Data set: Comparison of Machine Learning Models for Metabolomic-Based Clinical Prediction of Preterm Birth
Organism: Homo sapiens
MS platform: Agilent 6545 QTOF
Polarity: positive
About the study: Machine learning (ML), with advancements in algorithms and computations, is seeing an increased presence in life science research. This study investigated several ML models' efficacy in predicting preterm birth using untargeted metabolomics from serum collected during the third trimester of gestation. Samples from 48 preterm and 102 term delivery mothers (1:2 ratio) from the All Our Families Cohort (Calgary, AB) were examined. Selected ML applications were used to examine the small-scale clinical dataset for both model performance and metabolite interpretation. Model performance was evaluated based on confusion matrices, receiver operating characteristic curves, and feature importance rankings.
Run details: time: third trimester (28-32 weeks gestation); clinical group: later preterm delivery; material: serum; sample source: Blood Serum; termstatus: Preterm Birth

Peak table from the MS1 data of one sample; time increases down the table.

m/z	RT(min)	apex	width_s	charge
611.824	5.31	5.4e2	5	2
429.171	5.32	3.1e3	6	1
337.124	5.32	5.7e2	2	-
239.126	5.32	1.2e3	5	-
288.125	5.32	5.7e2	3	-
611.323	5.33	9.5e2	4	-
479.281	5.33	3.9e3	7	1
327.140	5.33	2.0e3	4	1
450.241	5.34	6.5e2	4	-
267.156	5.34	3.4e3	4	1
257.135	5.34	2.6e3	4	1
186.148	5.34	9.6e2	4	-
223.093	5.36	2.2e3	9	-
197.078	5.36	1.2e3	3	-
200.127	5.36	7.5e2	3	-
231.023	5.36	1.3e3	4	-
275.088	5.36	6.3e2	4	-
221.114	5.37	3.2e3	5	1
245.114	5.37	1.8e3	4	-
449.233	5.37	1.1e3	7	-
633.336	5.37	9.3e2	5	2
171.102	5.37	1.5e3	8	-
293.135	5.38	1.0e3	10	-
243.119	5.38	2.1e3	4	-
249.109	5.38	1.5e3	6	-
326.128	5.38	8.4e2	4	-
167.038	5.39	7.5e2	9	-
447.218	5.39	1.3e3	3	-
362.221	5.39	1.1e3	10	-
215.065	5.40	3.5e3	9	1
240.193	5.40	5.6e2	3	-
277.140	5.41	9.8e2	4	-
241.140	5.41	5.4e2	5	-
125.541	5.41	1.8e3	11	-
153.090	5.41	1.6e3	12	-
209.048	5.41	1.6e3	10	-
655.348	5.41	6.9e2	5	2
213.120	5.42	6.8e2	4	-
197.117	5.42	1.5e3	4	-
331.170	5.42	6.3e2	12	-
208.064	5.43	5.6e2	8	-
523.307	5.43	2.6e3	7	1
638.723	5.44	2.8e3	4	2
619.750	5.44	2.2e3	4	2
630.740	5.44	1.3e3	3	2
369.150	5.44	9.6e2	4	-
145.017	5.44	6.6e2	5	-
209.114	5.45	3.4e3	5	1
101.043	5.45	1.2e3	4	-
107.070	5.45	8.7e2	4	-
493.259	5.45	7.0e2	8	-
121.557	5.45	5.8e2	4	-
247.086	5.46	1.7e3	4	-
221.078	5.47	2.0e3	4	-
283.114	5.47	9.5e2	6	-
359.008	5.48	5.9e2	3	-
223.169	5.48	9.2e2	4	-
183.062	5.48	8.7e2	4	-
241.203	5.49	1.0e3	4	-
386.240	5.49	7.5e2	3	-
608.376	5.49	5.8e2	5	-
123.080	5.49	1.8e3	4	-
279.119	5.49	1.3e3	11	-
125.096	5.50	8.3e2	13	-
287.145	5.50	6.1e2	8	-
213.049	5.50	8.5e2	4	-
165.066	5.50	5.8e2	2	-
273.168	5.51	2.0e3	3	1
134.546	5.52	2.5e3	3	-
491.244	5.52	9.3e2	3	-
139.006	5.52	8.8e2	4	-
497.307	5.52	7.0e2	5	-
331.165	5.52	6.1e2	5	-
255.157	5.52	5.5e2	7	-
211.093	5.52	2.6e3	3	-
227.059	5.52	1.6e3	4	-
268.085	5.52	7.3e2	3	-
309.130	5.53	4.0e3	4	1
208.086	5.53	6.5e2	2	-
233.075	5.53	1.6e3	4	-
567.333	5.54	1.6e3	6	1
375.197	5.54	8.0e2	9	-
309.165	5.54	5.8e2	11	-
156.560	5.55	5.7e2	3	-
215.127	5.55	1.1e3	5	-
154.122	5.56	3.8e3	3	1
277.101	5.57	6.4e2	5	-
537.286	5.57	6.0e2	7	-
197.115	5.59	2.6e3	5	-
241.104	5.59	2.3e3	4	-
329.155	5.59	1.4e3	11	-
339.017	5.59	1.2e3	3	-
253.038	5.59	8.6e2	4	-
262.986	5.59	8.2e2	4	-
241.140	5.59	6.5e2	6	-
202.017	5.59	3.7e3	4	1
208.034	5.59	2.0e3	4	-
206.114	5.59	1.4e3	3	-
283.026	5.59	8.7e2	3	-
234.993	5.59	8.6e2	4	-
324.054	5.59	7.4e2	3	-
248.022	5.59	6.6e2	3	-
219.060	5.59	6.3e2	3	-
206.997	5.59	5.8e2	3	-
267.120	5.60	2.1e3	13	1
217.989	5.60	1.4e3	3	-
355.135	5.60	6.2e2	6	-
331.151	5.60	7.2e2	4	-
280.153	5.60	7.1e2	4	-
281.098	5.61	1.4e3	6	-
611.359	5.61	9.2e2	7	-
321.130	5.62	1.4e3	5	-
231.170	5.62	1.0e3	4	-
271.114	5.62	7.1e2	6	-
205.083	5.62	2.7e3	4	-
535.271	5.62	7.0e2	3	-
285.166	5.63	3.4e3	3	1
450.273	5.63	1.3e3	8	-
351.110	5.63	1.2e3	3	-
208.130	5.63	8.3e2	7	-
99.080	5.63	1.2e3	3	-
319.150	5.63	6.8e2	4	-
250.111	5.63	6.5e2	9	-
210.101	5.64	3.0e3	3	2
191.127	5.64	9.8e2	3	-
238.141	5.64	8.0e2	4	-
307.150	5.64	6.6e2	7	-
188.000	5.64	6.4e2	4	-
71.085	5.64	6.0e2	4	-
275.079	5.64	2.6e3	3	-
131.001	5.64	2.3e3	4	-
217.081	5.64	1.5e3	7	-
292.069	5.64	1.2e3	3	-
161.065	5.64	8.4e2	3	-
135.554	5.65	2.6e3	4	-
109.101	5.65	1.0e3	5	-
172.028	5.65	9.0e2	4	-
126.549	5.65	8.2e2	4	-
303.119	5.66	9.3e2	4	-
167.118	5.66	1.8e3	5	-
186.221	5.66	8.2e2	4	-
419.223	5.67	9.1e2	9	-
191.031	5.67	6.5e2	3	-
291.119	5.68	8.1e2	6	-
234.112	5.68	3.6e3	3	-
213.110	5.68	2.3e3	7	-
273.120	5.68	1.4e3	3	-
122.096	5.68	1.1e3	10	-
177.088	5.68	1.0e3	7	-
188.106	5.68	9.3e2	4	-
205.133	5.68	7.3e2	4	-
127.112	5.68	6.1e2	6	-
235.129	5.69	6.2e2	5	-
300.158	5.69	6.9e2	3	-
113.043	5.70	5.7e2	4	-
220.130	5.70	2.7e3	3	-
198.148	5.70	7.1e2	3	-
194.080	5.71	8.5e2	3	-
475.206	5.71	6.6e2	3	-
181.120	5.71	5.8e2	5	-
423.197	5.72	5.5e2	3	-
239.125	5.73	1.7e3	5	-
267.156	5.73	8.1e2	5	-
207.158	5.73	7.5e2	3	-
333.143	5.74	3.5e3	4	1
280.164	5.74	1.6e3	3	1
192.066	5.74	6.5e2	4	-
312.216	5.75	4.1e3	3	1
287.145	5.75	2.0e3	3	1
176.070	5.75	1.0e3	3	-
278.174	5.75	9.0e2	3	-
130.065	5.75	6.0e2	4	-
463.249	5.75	8.8e2	9	-
253.140	5.76	3.7e3	4	1
153.127	5.76	6.3e2	2	-
245.174	5.77	1.2e3	3	-
224.127	5.77	5.8e2	8	-
255.120	5.78	3.5e3	5	1
397.145	5.78	9.5e2	6	-
355.125	5.78	1.1e3	4	-
155.046	5.78	9.2e2	4	-
387.129	5.79	8.4e2	3	-
310.200	5.79	5.6e2	7	-
311.109	5.79	7.6e2	6	-
267.030	5.79	5.6e2	4	-
537.322	5.80	4.1e3	7	1
227.125	5.80	7.0e2	5	-
343.135	5.81	1.7e3	3	-
309.129	5.81	1.9e3	3	-
164.070	5.81	5.5e2	3	-
238.141	5.82	8.1e2	4	-
169.086	5.82	7.0e2	20	-
207.099	5.82	3.4e3	11	1
200.128	5.82	2.9e3	3	-
228.120	5.82	8.2e2	3	-
274.140	5.83	1.2e3	7	-
507.275	5.84	7.4e2	8	-
300.215	5.84	6.6e2	3	-
206.114	5.84	5.6e2	4	-
251.089	5.84	2.2e3	8	-
161.064	5.84	1.8e3	7	-
225.109	5.84	1.4e3	4	-
136.056	5.84	1.4e3	6	-
112.990	5.84	7.5e2	5	-
360.056	5.84	6.1e2	5	-
359.007	5.84	6.0e2	8	-
99.080	5.85	4.0e3	5	-
337.092	5.85	7.6e2	3	-
419.194	5.85	6.6e2	3	-
434.158	5.85	3.0e3	3	1
247.085	5.85	2.5e3	3	-
237.109	5.85	2.0e3	5	-
405.205	5.85	1.7e3	3	1
218.087	5.85	1.4e3	3	2
212.097	5.85	1.4e3	3	-
297.171	5.85	1.3e3	2	2
343.066	5.85	1.0e3	3	-
229.076	5.85	1.0e3	4	-
223.049	5.85	1.0e3	3	-
307.156	5.85	9.6e2	3	-
425.211	5.85	9.2e2	3	-
321.122	5.85	9.2e2	3	-
273.109	5.85	7.7e2	4	-
377.046	5.85	7.5e2	5	-
172.027	5.86	2.9e3	6	-
281.097	5.86	1.8e3	4	-
188.000	5.86	1.8e3	5	-
202.112	5.86	1.5e3	3	2
155.038	5.86	1.2e3	3	-
156.068	5.86	8.8e2	5	-
291.051	5.86	7.8e2	4	-
297.061	5.86	7.7e2	3	-
117.091	5.86	5.9e2	3	-
273.070	5.86	5.8e2	4	-
403.227	5.86	5.4e2	5	-
191.128	5.86	2.6e3	3	-
71.086	5.86	1.6e3	5	-
291.119	5.86	8.9e2	5	-
203.104	5.86	7.9e2	6	-
86.517	5.86	6.5e2	7	-
375.233	5.87	2.9e3	7	-
581.349	5.87	2.7e3	8	-
295.114	5.87	9.3e2	4	-
203.066	5.87	6.7e2	4	-
351.134	5.87	3.1e3	3	1
290.043	5.88	8.0e2	6	-
329.192	5.88	6.8e2	6	-
241.104	5.89	4.3e3	3	1
263.130	5.89	7.0e2	2	-
376.237	5.89	5.7e2	6	-
235.092	5.90	1.8e3	7	-
283.151	5.90	1.1e3	6	-
129.091	5.90	6.4e2	4	-
582.352	5.90	6.2e2	9	-
211.095	5.90	1.6e3	3	-
105.052	5.90	1.0e3	4	-
179.599	5.91	9.7e2	3	-
305.135	5.91	7.1e2	4	-
214.075	5.91	6.2e2	4	-
156.138	5.92	1.8e3	4	-
355.124	5.94	1.2e3	3	-
551.301	5.94	7.5e2	7	-
241.140	5.94	6.6e2	15	-
625.374	5.95	1.9e3	7	1
279.156	5.95	1.8e3	11	-
343.171	5.95	8.5e2	7	-
420.263	5.95	7.7e2	11	-
260.101	5.95	7.5e2	3	-
285.166	5.95	3.5e3	4	-
273.166	5.95	1.8e3	4	-
179.104	5.96	2.9e3	4	1
464.189	5.96	1.2e3	3	-
293.135	5.96	1.2e3	6	-
149.060	5.97	5.6e2	3	-
289.140	5.97	6.5e2	4	-
152.016	5.98	8.5e2	3	-
139.111	5.98	6.3e2	5	-
144.138	6.00	1.0e3	4	-
333.143	6.00	2.4e3	4	1
262.140	6.00	8.9e2	3	-
125.541	6.01	8.0e2	4	-
595.328	6.01	5.4e2	7	-
243.156	6.01	1.5e3	7	-
209.078	6.01	8.2e2	4	-
193.083	6.02	5.7e2	4	-
318.130	6.02	1.3e3	3	-
283.114	6.03	1.4e3	4	-
669.401	6.03	9.2e2	7	-
346.195	6.03	7.3e2	7	-
295.150	6.03	1.3e3	9	-
149.023	6.05	2.0e3	3	-
239.028	6.05	6.4e2	3	-
181.122	6.06	7.2e2	5	-
464.289	6.07	1.1e3	8	-
368.208	6.07	9.2e2	7	-
341.155	6.07	8.8e2	7	-
295.189	6.07	8.3e2	3	-
59.049	6.07	5.5e2	3	-
177.148	6.07	1.6e3	4	-
261.105	6.07	1.6e3	5	-
101.096	6.07	6.4e2	3	-
108.051	6.08	1.0e3	4	-
128.564	6.08	6.9e2	3	-
317.192	6.10	1.2e3	3	-
163.567	6.10	1.1e3	4	-
247.153	6.10	9.2e2	5	-
143.054	6.10	7.4e2	5	-
285.100	6.10	5.7e2	4	-
291.118	6.10	1.3e3	9	-
387.198	6.10	6.9e2	5	-
142.122	6.11	6.0e2	7	-
257.117	6.11	8.2e2	3	-
433.239	6.11	5.6e2	11	-
251.124	6.12	2.3e3	4	1
236.126	6.12	1.0e3	3	-
172.133	6.12	7.7e2	4	-
315.156	6.12	6.7e2	5	-
369.150	6.12	1.8e3	6	1
287.146	6.12	6.0e2	6	-
231.060	6.13	5.4e2	7	-
253.140	6.13	2.0e3	8	1
319.114	6.13	6.1e2	8	-
271.151	6.14	3.4e3	4	1
390.221	6.14	7.5e2	8	2
255.120	6.15	1.7e3	4	-
178.086	6.15	1.6e3	4	-
508.315	6.15	1.2e3	9	-
141.554	6.16	1.7e3	4	-
185.117	6.16	1.4e3	4	-
287.079	6.16	6.0e2	4	-
287.181	6.16	5.4e2	8	-
339.176	6.17	1.0e3	5	-
277.104	6.17	5.9e2	4	-
293.135	6.18	2.0e3	5	1
412.234	6.19	6.5e2	6	-
285.095	6.19	9.6e2	4	-
477.265	6.19	7.7e2	8	-
147.080	6.19	7.1e2	5	-
325.160	6.19	6.7e2	13	-
134.546	6.20	6.8e2	3	-
347.158	6.20	6.2e2	3	-
125.096	6.20	5.4e2	5	-
211.093	6.21	1.6e3	4	-
552.341	6.21	9.9e2	9	-
233.075	6.21	8.2e2	3	-
318.130	6.22	1.7e3	4	-
312.177	6.22	7.5e2	4	-
209.114	6.22	1.6e3	4	-
361.218	6.23	8.9e2	3	-
233.114	6.23	3.6e3	5	1
209.078	6.24	9.8e2	5	-
595.364	6.25	3.6e3	8	1
302.231	6.25	1.6e3	3	-
190.122	6.26	9.0e2	3	-
237.109	6.27	2.3e3	4	-
305.134	6.27	1.2e3	4	-
180.048	6.28	2.1e3	3	-
141.091	6.28	5.8e2	4	-
521.290	6.29	8.4e2	9	-
639.390	6.29	2.6e3	7	1
205.083	6.29	1.4e3	4	-
231.098	6.30	1.1e3	8	-
355.171	6.30	8.9e2	4	-
289.101	6.31	9.4e2	5	-
321.130	6.31	6.8e2	4	-
303.119	6.32	4.2e3	3	-
291.119	6.32	9.0e2	5	-
255.119	6.32	2.2e3	3	-
227.127	6.32	1.5e3	5	-
285.166	6.33	8.9e2	4	-
242.174	6.33	8.7e2	4	-
223.093	6.33	1.3e3	5	-
179.104	6.33	6.7e2	5	-
302.031	6.33	6.2e2	4	-
281.135	6.34	1.3e3	6	-
261.109	6.34	3.0e3	4	1
341.155	6.34	2.2e3	4	1
235.130	6.34	1.9e3	8	-
499.249	6.34	1.5e3	4	1
683.417	6.34	1.4e3	8	1
247.093	6.34	1.1e3	3	-
149.060	6.34	5.4e2	5	-
565.317	6.35	7.4e2	7	-
323.145	6.35	6.8e2	14	-
326.981	6.35	6.1e2	4	-
363.215	6.36	1.2e3	3	1
222.146	6.37	2.4e3	9	-
353.203	6.37	1.4e3	8	2
209.114	6.38	1.5e3	8	-
252.156	6.39	1.1e3	4	-
609.343	6.39	6.2e2	9	-
235.094	6.39	3.0e3	4	-
279.155	6.40	1.6e3	14	1
375.216	6.40	1.5e3	8	2
113.559	6.40	1.1e3	3	-
197.115	6.40	1.1e3	4	-
332.241	6.40	6.0e2	3	-
134.073	6.40	5.8e2	4	-
190.086	6.40	1.6e3	4	-
727.442	6.40	7.9e2	8	-
